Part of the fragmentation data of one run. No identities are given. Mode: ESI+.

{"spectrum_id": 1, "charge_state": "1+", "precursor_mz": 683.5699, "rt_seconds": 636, "MZ": [60.0808,86.0963,105.0696,124.9996,184.0731,185.0758,384.3234], "abundance": [2,8,3,3,100,2,4]}

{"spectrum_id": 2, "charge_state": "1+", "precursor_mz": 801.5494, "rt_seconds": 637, "MZ": [65.0788,86.0964,124.9995,184.0729,219.1739,620.4085,660.8111], "abundance": [3,4,3,37,100,3,4]}

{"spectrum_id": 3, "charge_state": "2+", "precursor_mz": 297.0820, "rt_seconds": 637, "MZ": [73.0467,91.0572,225.0426,266.9985,281.0502,283.0297,299.0610], "abundance": [2,3,2,3,9,19,100]}

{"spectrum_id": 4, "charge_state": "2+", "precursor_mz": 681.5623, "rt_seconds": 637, "MZ": [86.0963,100.1121,124.9998,184.0731,364.3553,381.3831,645.6250], "abundance": [8,9,3,100,3,20,8]}

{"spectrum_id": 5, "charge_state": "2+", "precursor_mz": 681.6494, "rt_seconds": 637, "MZ": [60.0809,86.0962,100.1120,124.9996,184.0731,364.3558,381.3830,645.6270], "abundance": [2,8,9,4,100,5,20,12]}

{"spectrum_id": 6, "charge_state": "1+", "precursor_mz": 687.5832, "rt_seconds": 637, "MZ": [86.0962,124.9998,184.0731,185.0762], "abundance": [8,3,100,2]}

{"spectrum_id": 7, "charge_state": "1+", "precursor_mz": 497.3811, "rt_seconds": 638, "MZ": [80.1012,102.9637,112.1524,114.1253,125.0578,303.9396,497.3806], "abundance": [14,15,13,12,13,14,100]}

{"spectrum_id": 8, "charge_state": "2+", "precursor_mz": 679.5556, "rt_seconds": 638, "MZ": [86.0963,91.9915,124.9994,184.0731], "abundance": [9,2,3,100]}

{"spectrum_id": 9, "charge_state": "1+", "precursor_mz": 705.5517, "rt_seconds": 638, "MZ": [86.0964,103.1089,109.0569,132.8676,146.9815,184.0733,275.0124,319.1444,485.4087,522.4860,646.4807], "abundance": [38,7,8,9,34,100,8,9,10,82,37]}

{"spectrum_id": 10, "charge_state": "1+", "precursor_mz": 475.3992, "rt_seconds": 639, "MZ": [58.9016,58.9498,64.9772,70.8987,153.0032,155.0187,171.0135,172.0148,239.1128,328.8310,354.3669,391.3041], "abundance": [6,6,8,6,31,14,100,8,13,9,7,8]}

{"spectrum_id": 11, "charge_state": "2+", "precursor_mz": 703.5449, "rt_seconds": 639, "MZ": [86.0963,121.1315,146.9814,178.5915,184.0733,215.4104,244.3580,384.3223,385.3268,386.3314,401.3512,402.3538,520.4772,644.4684], "abundance": [38,13,36,12,100,13,13,19,39,35,14,26,96,40]}

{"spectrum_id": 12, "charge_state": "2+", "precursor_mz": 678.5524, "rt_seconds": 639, "MZ": [86.0962,87.2581,94.0453,104.1074,118.1997,120.8212,125.8382,142.7490,144.2547,163.6364,184.0731,185.0766,186.0771,205.9087], "abundance": [7,2,2,3,2,2,2,2,3,2,100,21,12,3]}

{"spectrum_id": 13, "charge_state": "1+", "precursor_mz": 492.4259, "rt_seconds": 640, "MZ": [137.0088,153.0030,155.0189,171.0137,181.9698,203.9815,221.1022,223.1173,239.1122,339.8950,356.8194,389.2906,391.3059,475.3989], "abundance": [6,16,15,100,3,2,4,10,25,3,3,3,21,43]}

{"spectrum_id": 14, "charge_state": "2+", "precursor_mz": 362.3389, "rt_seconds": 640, "MZ": [53.8605,65.3070,77.5320,77.8420,88.9891,91.9981,190.7414,201.9816,221.9389,362.3388], "abundance": [21,27,30,24,28,49,28,26,28,100]}

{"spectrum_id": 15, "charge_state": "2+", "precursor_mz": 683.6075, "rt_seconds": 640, "MZ": [86.0962,105.0697,117.0700,124.9997,131.0855,184.0732,185.0765,384.3254,401.3519], "abundance": [7,6,3,3,3,100,3,16,4]}

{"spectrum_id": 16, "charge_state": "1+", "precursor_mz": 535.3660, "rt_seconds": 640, "MZ": [84.9808,198.9917,200.9695,214.9857,216.9643,218.9797,230.9606,230.9797,232.9959,234.9749,248.9911,250.9702,355.2551,483.4931], "abundance": [7,9,24,100,18,17,8,44,44,26,37,8,8,11]}

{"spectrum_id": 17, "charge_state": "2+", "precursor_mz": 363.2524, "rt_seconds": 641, "MZ": [57.0700,99.1166,149.0231,167.0341], "abundance": [93,3,100,2]}

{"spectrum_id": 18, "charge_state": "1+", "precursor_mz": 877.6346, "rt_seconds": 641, "MZ": [67.0544,69.0698,81.0699,83.0854,85.1004,95.0852,97.1012,109.1012,347.0938,365.1036,577.5171,578.5205,715.5771,877.6339], "abundance": [5,10,11,7,5,9,6,7,8,7,15,17,9,100]}

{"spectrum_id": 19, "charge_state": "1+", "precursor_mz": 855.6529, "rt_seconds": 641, "MZ": [242.2474,259.3121,271.3117,289.3219,495.5232,513.5356], "abundance": [3,9,100,14,4,13]}

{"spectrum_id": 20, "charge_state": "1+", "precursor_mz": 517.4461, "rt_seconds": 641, "MZ": [51.9094,52.9175,144.0299,243.2752,272.8574,444.3461], "abundance": [83,62,92,92,90,100]}

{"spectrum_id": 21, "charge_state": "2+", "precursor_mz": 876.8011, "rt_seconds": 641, "MZ": [67.0541,71.0854,81.0697,85.1010,91.9916,95.0853,97.1012,109.1012,135.1166,265.2516,283.0177,330.2979,577.5172,603.5320], "abundance": [28,20,30,17,18,46,22,29,16,27,15,23,100,36]}

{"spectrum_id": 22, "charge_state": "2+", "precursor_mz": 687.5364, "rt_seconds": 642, "MZ": [86.0962,124.9998,184.0731,185.0772], "abundance": [8,3,100,4]}

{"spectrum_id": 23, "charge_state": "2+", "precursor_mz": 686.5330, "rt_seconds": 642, "MZ": [86.0963,124.9997,184.0731,185.0767], "abundance": [7,3,100,5]}

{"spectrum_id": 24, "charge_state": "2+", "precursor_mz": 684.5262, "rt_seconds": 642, "MZ": [86.0962,105.0696,124.9996,184.0730,185.0770,384.3258,385.3271], "abundance": [8,3,3,100,4,4,5]}

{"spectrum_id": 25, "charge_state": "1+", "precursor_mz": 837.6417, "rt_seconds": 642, "MZ": [85.0283,259.3123,271.3117,273.3286,289.3216,495.5222,497.5416,513.5358], "abundance": [4,12,100,2,10,5,5,7]}

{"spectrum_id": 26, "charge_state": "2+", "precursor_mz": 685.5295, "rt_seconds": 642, "MZ": [86.0962,105.0698,124.9996,184.0730,185.0768,384.3263,386.3395], "abundance": [6,3,3,100,5,2,4]}

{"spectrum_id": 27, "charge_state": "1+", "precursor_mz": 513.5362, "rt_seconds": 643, "MZ": [82.0649,242.2467,259.3114,271.3117,289.3224], "abundance": [3,3,9,100,13]}

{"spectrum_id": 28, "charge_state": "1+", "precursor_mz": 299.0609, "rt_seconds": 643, "MZ": [73.0466,91.0571,93.0543,120.0592,208.9971,221.7987,225.0738,227.0393,266.9080,267.0163,268.9964,283.0479,285.0273,299.0614], "abundance": [10,14,5,5,5,5,6,8,5,5,16,47,100,20]}

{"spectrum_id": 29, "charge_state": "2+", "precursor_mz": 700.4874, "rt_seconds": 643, "MZ": [57.0700,69.0700,71.0854,81.0698,85.1010,86.0963,95.0854,146.9815,184.0732,185.0774,211.2056,495.4422,517.4202,641.4130], "abundance": [10,6,11,4,8,39,7,100,100,14,5,23,35,10]}

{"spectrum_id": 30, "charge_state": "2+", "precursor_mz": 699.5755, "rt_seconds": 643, "MZ": [86.0961,105.0696,124.9995,184.0731,185.0764], "abundance": [8,2,3,100,4]}

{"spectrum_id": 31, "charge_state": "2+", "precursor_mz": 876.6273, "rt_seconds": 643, "MZ": [67.0541,69.0697,71.0855,81.0698,83.0854,95.0853,109.1008,121.1011,193.3123,214.8111,283.0168,577.5181,603.5336,876.6241], "abundance": [17,17,17,21,24,24,13,17,10,11,27,74,27,100]}

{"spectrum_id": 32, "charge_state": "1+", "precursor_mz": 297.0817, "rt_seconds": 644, "MZ": [73.0467,91.0573,225.0423,227.0219,265.0181,266.9980,281.0501,283.0297], "abundance": [12,14,13,2,8,18,48,100]}

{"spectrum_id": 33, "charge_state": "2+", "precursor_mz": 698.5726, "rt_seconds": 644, "MZ": [60.0809,86.0963,91.9912,124.9997,146.9810,184.0730,185.0772,515.4597,639.4521], "abundance": [2,8,3,4,3,100,11,6,4]}

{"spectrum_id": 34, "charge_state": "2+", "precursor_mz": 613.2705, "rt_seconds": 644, "MZ": [57.0700,67.0540,69.0697,71.0855,81.0698,83.0853,85.1010,95.0853,97.1010,109.1011,123.1163,239.2368,327.2886,340.0030], "abundance": [82,39,26,73,61,43,53,100,27,41,18,25,28,41]}

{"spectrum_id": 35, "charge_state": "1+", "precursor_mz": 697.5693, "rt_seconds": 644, "MZ": [86.0962,124.9996,184.0731,185.0765,514.4581,638.4490], "abundance": [9,3,100,3,10,4]}

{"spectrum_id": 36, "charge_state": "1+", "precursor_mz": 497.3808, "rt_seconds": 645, "MZ": [51.9333,67.9478,70.0434,91.9910,468.0732,497.3795], "abundance": [13,13,14,18,16,100]}

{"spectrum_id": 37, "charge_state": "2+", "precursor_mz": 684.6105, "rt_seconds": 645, "MZ": [86.0963,105.0696,117.0699,124.9996,131.0856,184.0731,185.0762,384.3244,385.3287,401.3535,402.3560], "abundance": [7,6,3,3,4,100,3,9,15,3,5]}

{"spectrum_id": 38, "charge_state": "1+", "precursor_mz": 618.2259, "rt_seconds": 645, "MZ": [52.9888,67.0313,81.0695,95.0304,109.8808,109.8896,112.1532,146.1272,236.8047,419.0713,618.2246], "abundance": [12,11,19,13,13,17,13,19,16,18,100]}

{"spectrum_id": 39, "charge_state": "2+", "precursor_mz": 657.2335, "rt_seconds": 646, "MZ": [60.0444,105.0696,121.0281,138.0544,144.0652,167.0331,186.0761,197.0444,204.0862,274.0910,358.3097,375.3353,384.3251,401.3524], "abundance": [15,53,24,23,29,36,41,27,30,74,100,15,53,15]}

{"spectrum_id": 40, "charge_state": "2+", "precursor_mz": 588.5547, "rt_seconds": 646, "MZ": [55.0543,57.0700,59.0767,67.0542,69.0697,73.0920,81.0697,83.0855,95.0853,97.1010,109.1011,121.1013,135.1172,588.5544], "abundance": [26,27,38,27,47,23,46,47,64,44,37,27,22,100]}

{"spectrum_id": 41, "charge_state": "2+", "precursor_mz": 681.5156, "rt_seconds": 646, "MZ": [86.0963,100.1119,124.9996,184.0730,185.0767,364.3565,381.3826,645.6274], "abundance": [6,7,3,100,3,4,17,8]}

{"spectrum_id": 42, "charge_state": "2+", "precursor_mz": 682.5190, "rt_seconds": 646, "MZ": [86.0962,100.1119,124.9996,184.0730,185.0768,285.1275,381.3852,382.3858,646.6282], "abundance": [7,4,3,100,8,2,5,7,5]}

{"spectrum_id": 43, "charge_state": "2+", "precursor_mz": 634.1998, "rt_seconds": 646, "MZ": [51.5939,67.0542,78.8954,89.0048,89.0598,100.6597,121.1012,152.7490,350.3652,356.3967,495.8229], "abundance": [62,70,71,82,94,82,100,90,89,85,88]}

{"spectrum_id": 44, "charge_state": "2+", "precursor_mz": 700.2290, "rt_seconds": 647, "MZ": [86.0962,104.9921,105.0695,136.8950,146.9812,171.0132,184.0731,185.0765,294.6266,339.3909,384.3235,495.4400,517.4205,641.4153], "abundance": [15,100,3,3,24,4,74,5,4,3,4,8,11,4]}

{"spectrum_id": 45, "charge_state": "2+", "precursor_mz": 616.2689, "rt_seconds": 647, "MZ": [57.0700,67.0541,69.0698,71.0853,81.0695,83.0856,85.1010,95.0855,97.1008,109.1007,215.5547,315.5837,330.2956,373.4644], "abundance": [51,63,35,97,71,43,65,100,37,51,42,37,42,35]}

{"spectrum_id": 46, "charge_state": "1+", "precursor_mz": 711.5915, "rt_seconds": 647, "MZ": [60.0808,86.0962,124.9996,146.9815,184.0731,185.0762], "abundance": [2,8,4,3,100,3]}

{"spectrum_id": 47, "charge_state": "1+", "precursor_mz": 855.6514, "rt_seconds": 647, "MZ": [242.2466,259.3117,271.3117,289.3223,495.5276,513.5363], "abundance": [2,11,100,10,3,12]}

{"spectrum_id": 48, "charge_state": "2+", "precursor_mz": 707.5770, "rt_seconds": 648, "MZ": [86.0962,124.9997,184.0730,185.0764], "abundance": [8,4,100,2]}

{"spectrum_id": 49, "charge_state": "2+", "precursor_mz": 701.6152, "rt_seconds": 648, "MZ": [86.0962,124.9995,184.0731,384.3246], "abundance": [8,3,100,2]}

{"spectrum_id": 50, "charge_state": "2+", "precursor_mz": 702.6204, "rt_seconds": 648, "MZ": [86.0962,124.9997,184.0730,185.0766,385.3297], "abundance": [8,4,100,15,2]}

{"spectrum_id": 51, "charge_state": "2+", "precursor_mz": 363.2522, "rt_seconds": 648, "MZ": [57.0700,99.1168,149.0231,167.0332], "abundance": [91,3,100,2]}

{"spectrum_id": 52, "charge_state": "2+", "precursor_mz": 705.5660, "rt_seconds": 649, "MZ": [86.0961,124.9996,184.0730,185.0762], "abundance": [9,4,100,3]}

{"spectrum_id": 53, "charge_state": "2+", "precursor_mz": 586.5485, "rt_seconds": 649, "MZ": [57.0699,58.0734,59.0767,67.0542,69.0700,71.0853,81.0697,83.0855,88.1111,95.0854,97.1012,109.1010,265.2516,586.5484], "abundance": [28,34,37,41,62,26,53,58,24,81,39,35,27,100]}

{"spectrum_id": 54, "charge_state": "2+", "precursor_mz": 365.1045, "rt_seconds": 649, "MZ": [185.0417,203.0521,365.1042], "abundance": [46,100,97]}

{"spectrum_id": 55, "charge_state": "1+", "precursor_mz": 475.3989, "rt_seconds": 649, "MZ": [53.9092,57.0134,120.8903,149.1358,153.0036,155.0188,171.0138,215.2596,239.1128,304.2879], "abundance": [8,7,7,8,13,24,100,9,22,9]}

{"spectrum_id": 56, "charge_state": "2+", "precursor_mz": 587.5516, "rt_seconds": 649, "MZ": [55.0543,57.0701,59.0766,67.0541,69.0698,73.0921,81.0698,83.0853,89.1144,95.0853,97.1011,109.1012,121.1014,587.5512], "abundance": [21,38,31,39,42,23,34,28,29,48,30,21,31,100]}

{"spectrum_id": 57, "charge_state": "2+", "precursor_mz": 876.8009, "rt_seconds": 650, "MZ": [69.0698,71.0854,81.0697,83.0854,85.1009,95.0853,109.1009,121.1010,123.1164,135.1163,265.2524,283.0184,577.5183,603.5324], "abundance": [17,13,31,26,20,41,19,20,14,18,22,22,100,35]}

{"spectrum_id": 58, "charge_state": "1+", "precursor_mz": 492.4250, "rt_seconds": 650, "MZ": [91.9907,153.0030,155.0189,171.0136,221.1009,223.1169,233.1659,239.1124,389.2875,391.3041,407.2998,457.3843,475.3341,475.3987], "abundance": [3,24,19,100,4,11,2,29,2,20,3,4,3,44]}

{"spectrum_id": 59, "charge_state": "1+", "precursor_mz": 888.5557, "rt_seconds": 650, "MZ": [67.0544,69.0698,81.0698,83.0854,91.9913,95.0851,97.1007,121.1009,203.0518,265.0076,265.2542,283.0181,606.5433,628.5273], "abundance": [3,4,4,4,4,8,3,4,4,3,3,100,13,6]}

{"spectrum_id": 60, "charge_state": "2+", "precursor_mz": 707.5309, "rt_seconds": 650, "MZ": [86.0963,124.9996,184.0730], "abundance": [7,3,100]}

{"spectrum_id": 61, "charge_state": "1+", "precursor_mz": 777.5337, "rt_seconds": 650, "MZ": [57.0700,69.0701,81.0696,83.0853,86.0962,95.0853,97.1004,180.0024,184.0732,185.0762,198.0127,426.9153,580.5279,602.5007], "abundance": [6,4,5,4,4,4,3,4,30,3,100,3,9,4]}

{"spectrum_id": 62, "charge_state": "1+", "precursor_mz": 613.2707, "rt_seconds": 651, "MZ": [57.0700,71.0854,81.0695,83.0857,85.1011,95.0853,109.1012,157.0577,174.1049,233.7904,290.1985,299.8751,340.0052,395.1269], "abundance": [100,87,37,32,51,84,44,34,33,33,34,33,63,33]}

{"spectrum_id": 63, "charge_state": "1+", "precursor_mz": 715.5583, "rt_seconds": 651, "MZ": [86.0963,124.9994,184.0731,185.0766], "abundance": [7,4,100,4]}

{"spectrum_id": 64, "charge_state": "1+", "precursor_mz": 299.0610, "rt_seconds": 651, "MZ": [53.0565,65.9522,73.0463,91.0572,267.0146,268.9958,283.0501,285.0276,299.0616], "abundance": [4,6,7,16,7,20,55,100,35]}

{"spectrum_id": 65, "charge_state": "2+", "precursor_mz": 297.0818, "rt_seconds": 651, "MZ": [73.0467,91.0572,225.0424,266.9982,281.0503,283.0298,299.0609], "abundance": [2,3,3,3,11,20,100]}

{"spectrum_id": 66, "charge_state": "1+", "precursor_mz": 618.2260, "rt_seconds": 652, "MZ": [83.0854,95.0855,97.1008,109.1015,188.1424,353.1854,579.0994,618.2276], "abundance": [69,62,45,46,50,51,55,100]}

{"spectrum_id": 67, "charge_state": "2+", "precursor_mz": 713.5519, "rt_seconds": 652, "MZ": [86.0963,124.9996,184.0731,185.0767], "abundance": [8,3,100,5]}

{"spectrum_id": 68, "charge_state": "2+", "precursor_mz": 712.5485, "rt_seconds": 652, "MZ": [60.0808,86.0962,124.9994,184.0731,185.0766], "abundance": [2,8,3,100,6]}

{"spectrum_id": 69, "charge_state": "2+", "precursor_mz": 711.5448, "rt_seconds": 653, "MZ": [86.0962,124.9994,184.0730,185.0770], "abundance": [8,4,100,3]}

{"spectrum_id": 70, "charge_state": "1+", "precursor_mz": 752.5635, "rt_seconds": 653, "MZ": [122.0271,146.9816,157.1816,164.0922,184.0737,526.3707,752.5629], "abundance": [2,2,1,1,5,3,100]}

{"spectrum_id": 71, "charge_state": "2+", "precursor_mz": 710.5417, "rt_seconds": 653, "MZ": [86.0962,124.9995,184.0731,185.0766], "abundance": [8,3,100,5]}

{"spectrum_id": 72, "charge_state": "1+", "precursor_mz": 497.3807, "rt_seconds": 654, "MZ": [52.9062,61.0683,81.0702,83.0854,101.8563,104.8881,105.0004,142.9529,143.0792,292.0917,497.3822], "abundance": [11,13,15,14,13,14,12,16,16,16,100]}

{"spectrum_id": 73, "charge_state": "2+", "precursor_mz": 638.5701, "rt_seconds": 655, "MZ": [58.0733,59.0767,67.0542,74.0955,79.0541,81.0698,91.0540,93.0697,95.0854,105.0697,119.0854,133.1011,352.3411,638.5692], "abundance": [31,37,35,29,34,35,66,35,31,39,49,36,100,36]}

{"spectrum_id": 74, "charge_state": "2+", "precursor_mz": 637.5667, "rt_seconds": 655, "MZ": [58.0734,59.0766,67.0541,73.0921,74.0955,79.0541,81.0697,91.0541,93.0698,95.0853,105.0697,119.0853,133.1010,351.3372], "abundance": [31,47,43,33,36,32,39,74,30,42,51,54,34,100]}

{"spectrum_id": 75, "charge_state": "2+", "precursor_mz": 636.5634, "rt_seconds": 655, "MZ": [58.0734,59.0767,67.0542,73.0921,79.0541,81.0697,91.0540,93.0698,95.0854,105.0697,119.0851,133.1007,350.3334,636.5654], "abundance": [34,41,35,30,34,32,56,37,37,32,44,28,100,27]}

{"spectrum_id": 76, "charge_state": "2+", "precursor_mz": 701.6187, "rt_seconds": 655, "MZ": [86.0962,105.0698,124.9996,184.0730,384.3246,401.3513], "abundance": [7,2,3,100,10,5]}

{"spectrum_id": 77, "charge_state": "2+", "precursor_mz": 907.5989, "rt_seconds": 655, "MZ": [67.0541,69.0698,71.0854,81.0696,85.1010,91.0542,95.0854,97.1011,105.0698,109.1008,119.0851,203.1791,344.3139,630.5429], "abundance": [16,10,16,15,12,14,29,11,13,16,18,13,76,100]}

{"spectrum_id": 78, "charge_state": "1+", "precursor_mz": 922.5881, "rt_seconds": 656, "MZ": [74.0955,79.0541,91.0541,93.0696,105.0696,119.0854,203.0524,265.0081,283.0182,284.0222,285.0225,354.3484,640.5740,662.5594], "abundance": [2,3,5,2,3,2,5,4,100,6,2,7,5,12]}

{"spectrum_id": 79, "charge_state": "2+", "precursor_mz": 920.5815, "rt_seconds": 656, "MZ": [79.0540,91.0540,105.0699,133.1008,203.0519,265.0078,283.0182,284.0214,352.3398,638.5696,643.5906,658.1992,660.5525,943.3315], "abundance": [3,3,4,2,5,4,100,4,5,6,3,2,12,2]}

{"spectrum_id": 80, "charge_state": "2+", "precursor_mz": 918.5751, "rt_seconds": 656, "MZ": [67.0542,79.0540,91.0540,93.0698,95.0852,119.0851,203.0522,265.0083,283.0181,289.0391,350.3337,355.3505,641.5771,658.5477], "abundance": [4,3,7,5,5,5,5,7,100,4,6,7,10,12]}

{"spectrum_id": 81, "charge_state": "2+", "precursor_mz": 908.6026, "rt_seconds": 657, "MZ": [67.0542,71.0855,79.0540,81.0698,83.0854,85.1010,91.0540,93.0699,95.0852,109.1011,344.3143,345.3165,630.5378,631.5478], "abundance": [24,42,19,33,21,26,32,20,50,25,90,56,18,100]}

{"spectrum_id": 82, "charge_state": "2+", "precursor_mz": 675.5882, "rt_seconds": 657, "MZ": [184.0730,242.2467,259.3119,271.3117,289.3221,497.5413,513.5355], "abundance": [2,3,11,100,8,3,2]}

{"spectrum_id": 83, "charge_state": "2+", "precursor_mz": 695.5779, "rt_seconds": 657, "MZ": [60.0808,86.0962,124.9998,184.0731,271.3118,272.3145,273.3183], "abundance": [2,7,3,100,10,9,4]}

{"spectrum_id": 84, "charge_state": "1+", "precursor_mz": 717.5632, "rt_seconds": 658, "MZ": [86.0962,124.9995,184.0730,185.0768], "abundance": [7,4,100,4]}

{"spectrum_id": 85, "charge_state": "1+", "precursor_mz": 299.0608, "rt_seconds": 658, "MZ": [73.0466,91.0574,91.9978,109.0642,164.0720,190.1025,194.9814,227.0402,237.8038,268.9961,283.0497,284.0282,285.0276,299.0635], "abundance": [11,11,10,5,4,5,6,9,6,14,44,6,100,24]}

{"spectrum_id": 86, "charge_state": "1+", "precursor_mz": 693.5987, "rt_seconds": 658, "MZ": [184.0730,259.3117,271.3118,289.3221,495.5240,513.5353], "abundance": [15,11,100,11,2,4]}

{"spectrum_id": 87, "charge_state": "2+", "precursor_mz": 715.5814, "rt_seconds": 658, "MZ": [86.0963,125.0000,184.0730,185.0764,715.5798], "abundance": [7,3,100,5,67]}

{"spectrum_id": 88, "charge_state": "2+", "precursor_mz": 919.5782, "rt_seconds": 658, "MZ": [74.0954,79.0541,91.0539,93.0697,95.0856,203.0526,265.0073,283.0183,284.0227,351.3377,356.3541,637.5649,642.5797,659.5510], "abundance": [4,4,3,4,5,5,6,100,5,4,9,5,10,12]}

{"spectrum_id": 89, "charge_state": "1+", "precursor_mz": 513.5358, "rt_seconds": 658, "MZ": [259.3117,271.3117,289.3223], "abundance": [10,100,12]}

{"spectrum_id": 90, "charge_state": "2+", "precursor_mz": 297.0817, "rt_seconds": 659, "MZ": [73.0467,91.0571,225.0424,266.9984,281.0503,283.0299,299.0609], "abundance": [3,3,2,4,9,19,100]}

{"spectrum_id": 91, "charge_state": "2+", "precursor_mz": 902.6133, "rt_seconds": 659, "MZ": [74.0952,79.0539,91.0541,91.9980,105.0701,119.0854,133.1004,269.2248,283.0188,356.3548,611.9822,642.5871,739.7776,832.3403], "abundance": [24,29,28,32,31,30,23,29,40,100,20,75,19,21]}

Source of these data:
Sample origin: Homo sapiens
MS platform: Thermo Q Exactive Orbitrap
Strain: A549
Genotype: wild type
Time: 24 hours
Method: reversed phase C18, positive mode
Material: lung cancer cells
Sample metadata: sample source: A549 cell line
Study: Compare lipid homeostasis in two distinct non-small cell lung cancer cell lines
